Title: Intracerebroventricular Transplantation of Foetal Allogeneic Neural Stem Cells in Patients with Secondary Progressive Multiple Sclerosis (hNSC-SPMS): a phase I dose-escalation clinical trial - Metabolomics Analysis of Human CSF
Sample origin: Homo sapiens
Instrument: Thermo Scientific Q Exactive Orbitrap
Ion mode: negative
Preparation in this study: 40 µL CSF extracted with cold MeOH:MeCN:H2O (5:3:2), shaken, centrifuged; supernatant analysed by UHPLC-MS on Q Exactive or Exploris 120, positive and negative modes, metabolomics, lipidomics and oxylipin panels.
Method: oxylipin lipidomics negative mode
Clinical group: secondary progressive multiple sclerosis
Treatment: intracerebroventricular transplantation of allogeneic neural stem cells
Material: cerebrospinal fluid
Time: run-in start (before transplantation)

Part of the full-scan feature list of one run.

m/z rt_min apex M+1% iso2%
159.8779 0.50 2.5e4 - -
232.1202 0.50 2.4e4 - -
331.9329 0.50 2.3e4 - -
161.8490 0.50 2.2e4 - -
199.8991 0.50 2.0e4 - -
189.8653 0.50 2.0e4 - -
146.0814 0.51 3.3e4 - -
219.1249 0.51 3.0e4 - -
132.0656 0.51 2.8e4 - -
140.0820 0.51 2.5e4 - -
184.0973 0.51 2.3e4 - -
223.1199 0.51 2.3e4 - -
243.1250 0.51 2.3e4 - -
271.2282 0.51 2.0e4 - -
157.0974 0.51 2.7e4 - -
261.1360 0.51 2.4e4 - -
283.2646 0.51 2.3e4 - -
256.1306 0.51 2.3e4 - -
128.0706 0.53 2.8e4 - -
146.9696 0.53 9.2e4 - -
278.9080 0.54 8.3e4 - -
247.0312 0.54 5.5e4 - -
184.9028 0.54 5.4e4 - -
219.8452 0.54 5.2e4 - -
260.9420 0.54 4.3e4 - -
300.9729 0.54 3.2e4 - -
286.9576 0.55 1.0e5 - -
405.8644 0.55 6.2e4 - -
400.9380 0.55 4.8e4 - -
519.8442 0.55 4.0e4 - -
197.0050 0.55 3.8e4 - -
290.9414 0.55 3.2e4 - -
172.9935 0.55 3.2e4 - -
171.0142 0.55 2.5e5 15 -
129.0033 0.55 2.2e5 - -
290.9344 0.55 1.8e5 - -
120.9536 0.55 1.5e5 - -
276.9542 0.55 1.3e5 - -
516.8975 0.55 1.1e5 43 46
126.9876 0.55 1.0e5 - -
385.9618 0.55 8.8e4 - -
316.9855 0.55 8.3e4 - -
376.9105 0.55 8.3e4 - -
247.9113 0.55 7.7e4 - -
421.8886 0.55 7.5e4 - -
498.9410 0.55 5.8e4 - -
243.0362 0.55 5.8e4 - -
332.9631 0.55 4.6e4 - -
280.9052 0.55 3.9e4 - -
354.8922 0.55 3.5e4 - -
315.0064 0.55 3.5e4 - -
347.9280 0.55 3.4e4 - -
143.0191 0.55 2.8e4 - -
261.0469 0.55 2.7e4 - -
114.9874 0.56 3.0e5 - -
131.9834 0.56 2.8e5 11 -
164.9342 0.56 2.3e5 13 14
284.9956 0.56 2.2e5 22 25
358.9449 0.56 2.0e5 39 43
384.9605 0.56 2.0e5 - -
472.9250 0.56 1.5e5 - -
234.9350 0.56 1.3e5 - -
501.9215 0.56 1.2e5 - -
294.8802 0.56 1.2e5 - -
217.0202 0.56 1.2e5 - -
216.9690 0.56 1.1e5 - -
155.9780 0.56 1.1e5 - -
289.9494 0.56 1.0e5 - -
255.9802 0.56 9.9e4 - -
473.9262 0.56 8.6e4 - -
458.8695 0.56 8.5e4 - -
474.9227 0.56 8.3e4 - -
390.9170 0.56 8.1e4 - -
253.9645 0.56 7.1e4 - -
426.9192 0.56 6.7e4 - -
434.8675 0.56 6.4e4 - -
236.9327 0.56 6.2e4 - -
175.9680 0.56 5.8e4 - -
310.9861 0.56 5.8e4 - -
248.9191 0.56 5.8e4 - -
260.9192 0.56 5.8e4 - -
308.8863 0.56 5.7e4 - -
266.8856 0.56 5.5e4 - -
260.9511 0.56 5.4e4 - -
378.9078 0.56 5.4e4 - -
266.9251 0.56 5.3e4 - -
280.9128 0.56 5.3e4 - -
532.8694 0.56 5.3e4 - -
116.9849 0.56 5.1e4 - -
422.8869 0.56 4.8e4 - -
330.9492 0.56 4.7e4 - -
401.9505 0.56 4.7e4 - -
302.9143 0.56 4.5e4 - -
230.9087 0.56 4.3e4 - -
475.9240 0.56 4.2e4 - -
158.7679 0.56 4.1e4 - -
287.9700 0.56 4.1e4 - -
272.4875 0.56 4.1e4 - -
289.9233 0.56 4.1e4 - -
286.9754 0.56 4.0e4 - -
159.1862 0.56 4.0e4 - -
192.9755 0.56 3.9e4 - -
200.0047 0.56 3.3e4 - -
343.0016 0.56 3.3e4 - -
389.8869 0.56 3.0e5 - -
322.9417 0.56 2.7e5 32 33
276.9141 0.56 2.7e5 17 55
418.8895 0.56 2.1e5 38 54
231.9162 0.56 1.6e5 - -
307.9073 0.56 1.5e5 - -
136.9390 0.56 1.4e5 - -
502.9180 0.56 1.4e5 50 24
302.9298 0.56 1.3e5 - -
159.9811 0.56 1.3e5 - -
361.8920 0.56 1.3e5 - -
208.9607 0.56 1.2e5 - -
503.8677 0.56 1.0e5 44 42
278.9251 0.56 9.6e4 - -
314.9700 0.56 9.2e4 - -
256.9642 0.56 9.1e4 - -
200.9887 0.56 8.9e4 - -
294.9466 0.56 8.3e4 - -
265.8776 0.56 7.9e4 - -
391.8837 0.56 7.8e4 - -
154.9827 0.56 7.6e4 - -
269.9597 0.56 7.4e4 - -
139.9830 0.56 6.8e4 - -
421.8369 0.56 6.4e4 - -
102.9874 0.56 6.1e4 - -
398.9760 0.56 5.9e4 - -
122.9509 0.56 5.8e4 - -
142.9826 0.56 5.8e4 - -
416.9104 0.56 5.2e4 - -
229.0203 0.56 5.1e4 - -
305.9273 0.56 5.1e4 - -
263.9177 0.56 5.1e4 - -
325.8889 0.56 4.9e4 - -
313.9223 0.56 4.7e4 - -
308.9054 0.56 4.6e4 - -
344.8880 0.56 4.4e4 - -
534.8691 0.56 4.4e4 - -
303.9382 0.56 4.3e4 - -
361.9429 0.56 4.2e4 - -
363.8899 0.56 3.9e4 - -
135.9010 0.56 3.2e4 - -
201.0251 0.56 3.2e4 - -
203.0044 0.57 2.9e5 12 -
164.9437 0.57 1.0e5 - -
243.9800 0.57 7.4e4 - -
273.9112 0.57 6.6e4 - -
459.8711 0.57 5.9e4 - -
452.9480 0.57 5.7e4 - -
296.8772 0.57 4.7e4 - -
216.9950 0.57 4.1e4 - -
331.0013 0.57 4.1e4 - -
173.0118 0.57 3.9e4 - -
210.9497 0.57 3.8e4 - -
267.8746 0.57 3.8e4 - -
427.9201 0.57 3.8e4 - -
300.0055 0.57 3.5e4 - -
259.0787 0.57 1.5e5 - -
457.8744 0.57 1.4e5 - -
232.9234 0.57 1.2e5 - -
380.9268 0.57 1.1e5 - -
412.8765 0.57 1.0e5 - -
338.9674 0.57 9.7e4 - -
470.9044 0.57 7.0e4 - -
427.9334 0.57 7.0e4 - -
173.0298 0.57 5.6e4 - -
381.9279 0.57 5.0e4 - -
279.9119 0.57 4.3e4 - -
382.9240 0.57 4.1e4 - -
236.1405 0.57 3.7e4 - -
343.8938 0.58 2.2e5 - -
440.8833 0.58 1.6e5 - -
424.9116 0.58 9.6e4 - -
327.0662 0.58 9.2e4 - -
312.9519 0.58 8.3e4 - -
232.9316 0.58 6.4e4 - -
413.8777 0.58 5.1e4 - -
411.8811 0.59 3.3e5 - -
216.9368 0.59 2.2e5 - -
292.9745 0.59 2.0e5 - -
380.9390 0.59 1.5e5 - -
338.9797 0.59 1.2e5 - -
479.8685 0.59 9.6e4 - -
193.9260 0.59 7.5e4 - -
285.0078 0.59 6.6e4 - -
192.9283 0.59 5.4e4 - -
748.8710 0.59 2.9e5 45 -
258.9158 0.59 2.3e5 - -
433.8753 0.59 2.0e5 - -
297.9007 0.59 2.0e5 - -
462.8784 0.59 1.8e5 - -
406.9672 0.59 1.8e5 - -
145.0971 0.59 1.6e5 - -
530.8657 0.59 1.6e5 - -
186.9287 0.59 1.3e5 - -
254.9264 0.59 1.3e5 - -
173.1035 0.59 1.2e5 - -
371.9011 0.59 1.1e5 - -
547.8563 0.59 9.5e4 - -
360.9620 0.59 9.1e4 - -
428.9487 0.59 8.6e4 - -
644.8464 0.59 7.9e4 - -
337.8933 0.59 7.9e4 - -
196.9713 0.59 7.4e4 - -
261.9142 0.59 7.0e4 - -
328.9040 0.59 7.0e4 - -
615.8437 0.59 6.8e4 - -
154.9951 0.59 6.8e4 - -
420.9829 0.59 6.3e4 - -
129.9745 0.59 6.1e4 - -
116.9330 0.59 4.6e4 - -
392.8957 0.59 4.4e4 - -
428.9615 0.60 3.5e5 - -
496.9501 0.60 3.2e5 - -
632.9255 0.60 3.0e5 - -
397.8888 0.60 2.7e5 - -
500.9132 0.60 2.7e5 - -
171.0266 0.60 2.7e5 - -
700.9123 0.60 2.4e5 - -
213.0851 0.60 2.3e5 - -
501.8631 0.60 2.1e5 - -
254.9169 0.60 1.8e5 - -
666.8408 0.60 1.7e5 - -
598.8532 0.60 1.6e5 - -
349.0606 0.60 1.5e5 - -
329.9017 0.60 1.5e5 - -
322.9042 0.60 1.4e5 - -
594.8537 0.60 1.2e5 - -
322.9138 0.60 1.1e5 - -
734.8284 0.60 1.1e5 - -
463.0410 0.60 1.0e5 - -
439.8884 0.60 9.8e4 - -
458.8772 0.60 8.1e4 - -
526.8652 0.60 7.5e4 - -
358.9587 0.60 6.7e4 - -
377.0663 0.60 6.6e4 - -
465.8760 0.60 6.2e4 - -
507.8759 0.60 6.1e4 - -
290.9714 0.60 5.9e4 - -
616.8466 0.60 5.5e4 - -
142.9951 0.60 5.3e4 - -
313.9482 0.60 5.2e4 - -
468.8964 0.60 3.2e5 - -
564.9378 0.60 2.9e5 - -
378.9182 0.60 2.0e5 - -
621.0104 0.60 1.5e5 - -
690.8800 0.61 2.0e5 - -
446.9059 0.61 1.7e5 - -
242.9433 0.61 1.6e5 - -
637.8368 0.61 1.2e5 - -
310.9311 0.61 1.2e5 - -
334.8516 0.62 3.2e5 - -
232.8966 0.62 2.6e5 - -
726.6483 0.62 2.4e5 - -
724.6561 0.62 1.9e5 - -
664.7006 0.62 1.8e5 - -
358.8430 0.62 3.2e5 - -
332.8546 0.62 2.9e5 - -
264.8670 0.62 2.8e5 - -
264.9274 0.62 2.7e5 - -
602.7034 0.62 2.5e5 - -
660.6618 0.62 2.2e5 - -
654.6714 0.62 2.0e5 - -
361.0114 0.62 1.8e5 - -
270.9800 0.63 2.4e5 - -
400.8721 0.63 2.3e5 - -
240.9689 0.63 2.0e5 - -
176.8998 0.63 1.9e5 - -
544.7448 0.63 1.6e5 - -
774.5828 0.63 1.6e5 - -
604.6548 0.63 1.5e5 - -
476.7570 0.64 3.3e5 - -
274.9262 0.64 3.1e5 - -
260.9634 0.64 3.1e5 - -
708.5919 0.64 3.0e5 - -
342.9135 0.64 2.8e5 - -
716.6243 0.64 2.6e5 - -
398.8749 0.64 2.6e5 - -
644.6428 0.64 2.5e5 - -
324.8228 0.64 2.5e5 - -
714.6277 0.64 2.3e5 - -
282.9578 0.64 2.2e5 - -
236.8560 0.64 2.2e5 - -
718.6217 0.64 2.2e5 - -
294.8147 0.64 2.2e5 - -
292.8529 0.64 2.1e5 - -
516.7894 0.64 2.0e5 - -
244.8879 0.64 2.0e5 - -
766.5503 0.64 1.9e5 - -
652.6299 0.64 1.8e5 - -
292.8179 0.64 1.7e5 - -
164.9263 0.64 1.7e5 - -
632.7065 0.64 1.5e5 - -
388.8463 0.64 3.5e5 - -
234.8590 0.64 3.1e5 - -
408.7699 0.64 2.9e5 - -
754.5254 0.64 2.8e5 - -
700.5595 0.64 2.7e5 - -
213.0488 0.64 2.6e5 - -
208.9049 0.64 2.6e5 - -
508.7576 0.64 2.5e5 - -
214.9700 0.64 2.3e5 - -
468.7256 0.64 2.3e5 - -
594.6715 0.64 2.2e5 - -
257.0754 0.64 2.2e5 - -
350.8111 0.64 2.1e5 - -
392.8406 0.64 2.0e5 - -
315.0186 0.64 2.0e5 - -
574.7484 0.64 2.0e5 - -
576.7452 0.64 1.9e5 - -
322.8256 0.64 1.9e5 - -
634.7033 0.64 1.8e5 - -
538.6634 0.64 1.8e5 - -
458.8308 0.64 1.7e5 - -
682.6322 0.64 1.6e5 - -
598.6207 0.64 1.5e5 - -
664.5692 0.64 1.4e5 - -
164.9085 0.64 1.4e5 - -
642.6011 0.65 3.4e5 - -
266.8641 0.65 2.9e5 - -
596.6227 0.65 2.9e5 - -
634.6130 0.65 2.8e5 - -
206.9078 0.65 2.7e5 - -
594.6253 0.65 2.5e5 - -
756.5222 0.65 2.4e5 - -
536.6660 0.65 2.4e5 - -
120.9535 0.65 2.3e5 - -
296.8008 0.65 1.9e5 - -
446.8049 0.65 1.8e5 - -
450.7990 0.65 1.5e5 - -
663.5718 0.65 1.4e5 - -
684.6296 0.65 1.2e5 - -
294.8036 0.65 3.4e5 - -
254.8984 0.65 2.7e5 - -
658.5560 0.65 2.4e5 - -
252.9012 0.65 2.2e5 - -
478.7073 0.65 2.1e5 - -
662.5731 0.65 1.7e5 - -
598.6007 0.65 1.6e5 - -
260.9510 0.65 1.5e5 - -
654.5821 0.65 1.5e5 - -
702.5115 0.65 1.5e5 - -
746.4940 0.66 3.5e5 - -
215.3614 0.66 2.3e5 - -
254.8380 0.66 2.1e5 - -
312.7970 0.66 1.9e5 - -
412.7178 0.66 1.8e5 - -
656.5594 0.66 1.7e5 - -
646.5518 0.66 1.6e5 - -
712.4998 0.66 1.5e5 - -
249.0132 0.66 1.4e5 - -
595.5834 0.66 3.5e5 - -
141.9176 0.66 2.8e5 - -
657.5587 0.66 2.7e5 - -
599.5991 0.66 2.5e5 - -
269.2609 0.66 2.4e5 - -
518.6523 0.66 2.3e5 - -
262.9761 0.66 2.2e5 - -
651.5461 0.66 2.0e5 - -
659.5549 0.66 1.8e5 - -
704.5101 0.66 1.8e5 - -
480.7047 0.66 1.4e5 - -
653.5426 0.67 3.4e5 - -
492.8135 0.67 3.0e5 - -
652.5443 0.67 3.0e5 - -
634.5692 0.67 2.6e5 - -
622.5656 0.67 2.2e5 - -
592.5875 0.67 2.2e5 - -
571.1115 0.67 2.1e5 - -
400.7380 0.67 1.8e5 - -
730.6390 0.67 1.7e5 - -
662.5274 0.67 1.6e5 - -
573.1091 0.67 1.5e5 - -
703.5753 0.67 1.4e5 - -
799.4369 0.67 1.3e5 - -
526.6371 0.67 3.4e5 - -
655.5394 0.67 3.0e5 - -
692.5275 0.67 2.8e5 - -
380.8904 0.67 2.6e5 - -
770.4592 0.67 2.4e5 - -
112.9217 0.67 2.4e5 - -
644.5536 0.67 2.1e5 - -
672.6806 0.67 2.1e5 - -
466.6819 0.67 2.0e5 - -
627.5585 0.67 2.0e5 - -
744.4502 0.67 1.9e5 - -
164.8351 0.67 1.7e5 - -
769.4606 0.67 1.7e5 - -
256.8352 0.68 3.5e5 - -
464.6419 0.68 3.3e5 - -
596.5820 0.68 2.9e5 - -
340.7365 0.68 2.9e5 - -
314.7941 0.68 2.8e5 - -
681.5245 0.68 2.7e5 - -
670.6840 0.68 2.6e5 - -
472.6732 0.68 2.4e5 - -
410.7207 0.68 1.9e5 - -
